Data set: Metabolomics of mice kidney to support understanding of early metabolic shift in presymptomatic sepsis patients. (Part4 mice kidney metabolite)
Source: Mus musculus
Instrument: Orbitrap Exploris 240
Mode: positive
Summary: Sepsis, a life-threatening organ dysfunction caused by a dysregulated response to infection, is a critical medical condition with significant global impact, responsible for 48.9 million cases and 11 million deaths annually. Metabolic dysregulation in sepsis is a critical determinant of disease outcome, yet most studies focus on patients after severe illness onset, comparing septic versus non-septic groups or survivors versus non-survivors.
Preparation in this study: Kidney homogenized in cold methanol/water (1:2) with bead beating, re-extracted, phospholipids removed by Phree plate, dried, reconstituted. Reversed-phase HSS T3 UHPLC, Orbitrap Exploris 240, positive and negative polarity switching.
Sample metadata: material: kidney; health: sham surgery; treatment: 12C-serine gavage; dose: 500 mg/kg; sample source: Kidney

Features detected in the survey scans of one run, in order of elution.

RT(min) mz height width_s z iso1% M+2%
6.37 654.139 2.3e5 3 - - -
6.37 737.884 2.2e5 5 2 69 -
6.37 561.797 2.1e5 3 - - -
6.37 778.388 1.7e5 3 - - -
6.38 691.353 1.4e6 3 1 41 -
6.38 570.859 1.3e6 3 2 48 -
6.38 507.267 1.0e6 3 - - -
6.38 522.291 1.0e6 3 3 73 -
6.38 565.305 9.9e5 3 3 91 -
6.38 485.280 8.7e5 3 2 50 -
6.38 654.786 8.1e5 3 2 71 -
6.38 319.140 7.1e5 3 - - -
6.38 855.218 5.8e5 3 - - -
6.38 855.418 5.4e5 3 - - -
6.38 376.236 4.6e5 3 3 84 -
6.38 595.340 4.4e5 2 - - -
6.38 395.727 4.0e5 4 2 38 -
6.38 373.245 4.0e5 3 - - -
6.38 261.127 3.8e5 4 - - -
6.38 855.018 3.7e5 3 - - -
6.38 497.234 3.0e5 3 - - -
6.38 519.267 2.6e5 3 - - -
6.38 759.392 2.3e5 5 - - -
6.38 395.227 2.2e5 2 - - -
6.38 102.091 2.2e5 5 - - -
6.38 569.988 1.8e5 3 - - -
6.38 788.749 1.6e5 3 - - -
6.39 272.186 1.2e6 3 - - -
6.39 333.156 8.0e5 3 - - -
6.39 366.202 5.4e5 3 - - -
6.39 329.150 5.3e5 3 - - -
6.39 253.164 4.2e5 3 - - -
6.39 380.908 4.0e5 3 - - -
6.39 466.265 3.9e5 3 - - -
6.39 779.728 3.7e5 3 3 112 -
6.39 475.988 3.7e5 3 - - -
6.40 393.745 1.1e6 3 2 35 -
6.40 513.825 7.3e5 3 - - -
6.40 410.738 5.4e5 3 - - -
6.40 628.775 4.6e5 3 - - -
6.40 318.203 3.2e5 3 - - -
6.40 476.237 3.0e5 3 - - -
6.40 827.241 3.0e5 3 - - -
6.40 495.582 2.9e5 3 - - -
6.40 484.723 2.5e5 3 - - -
6.40 737.379 2.2e5 3 - - -
6.40 421.281 1.9e5 5 - - -
6.40 589.667 1.6e5 3 - - -
6.42 621.289 9.8e5 3 - - -
6.42 276.134 6.7e5 2 - - -
6.42 675.026 5.5e5 4 3 94 -
6.42 506.521 2.5e5 3 - - -
6.43 302.207 1.5e6 5 1 15 -
6.43 306.145 9.7e5 3 - - -
6.43 649.341 7.8e5 3 1 24 -
6.43 429.258 6.0e5 3 - - -
6.43 324.189 5.8e5 5 - - -
6.43 594.317 4.3e5 3 - - -
6.43 507.789 2.3e5 3 - - -
6.43 336.192 1.7e5 3 - - -
6.43 731.904 1.7e5 3 - - -
6.44 544.789 1.5e6 3 2 52 -
6.44 805.473 1.4e6 3 2 83 -
6.44 402.234 9.0e5 3 - - -
6.44 497.740 7.8e5 4 - - -
6.44 552.559 7.4e5 3 - - -
6.44 691.864 4.7e5 3 2 51 -
6.44 464.287 4.2e5 3 - - -
6.44 673.055 3.0e5 3 - - -
6.44 525.635 3.0e5 3 3 82 -
6.44 407.229 3.0e5 3 - - -
6.44 487.266 2.7e5 3 - - -
6.44 430.209 2.6e5 4 - - -
6.44 807.265 2.4e5 3 - - -
6.44 672.889 2.3e5 3 - - -
6.44 807.062 2.2e5 3 - - -
6.44 620.318 2.0e5 3 - - -
6.44 790.895 1.7e5 3 - - -
6.45 672.010 1.3e6 3 3 96 -
6.45 701.913 9.8e5 3 2 79 -
6.45 552.308 8.2e5 3 2 64 -
6.45 105.033 5.7e5 3 - - -
6.45 180.065 5.4e5 3 - - -
6.45 423.760 5.1e5 3 - - -
6.45 632.011 4.7e5 4 3 112 -
6.45 529.335 4.4e5 3 - - -
6.45 504.260 4.0e5 3 - - -
6.45 791.937 3.6e5 3 - - -
6.45 653.865 3.1e5 3 2 89 -
6.45 692.845 3.0e5 3 - - -
6.45 613.331 2.4e5 3 - - -
6.45 462.233 2.3e5 3 - - -
6.45 579.325 2.3e5 3 - - -
6.45 857.466 1.8e5 3 - - -
6.46 767.947 1.7e6 3 2 94 -
6.46 272.090 1.3e6 3 - - -
6.46 564.344 1.2e6 3 3 85 -
6.46 281.150 1.0e6 3 - - -
6.46 202.180 5.2e5 3 - - -
6.46 423.509 5.0e5 3 - - -
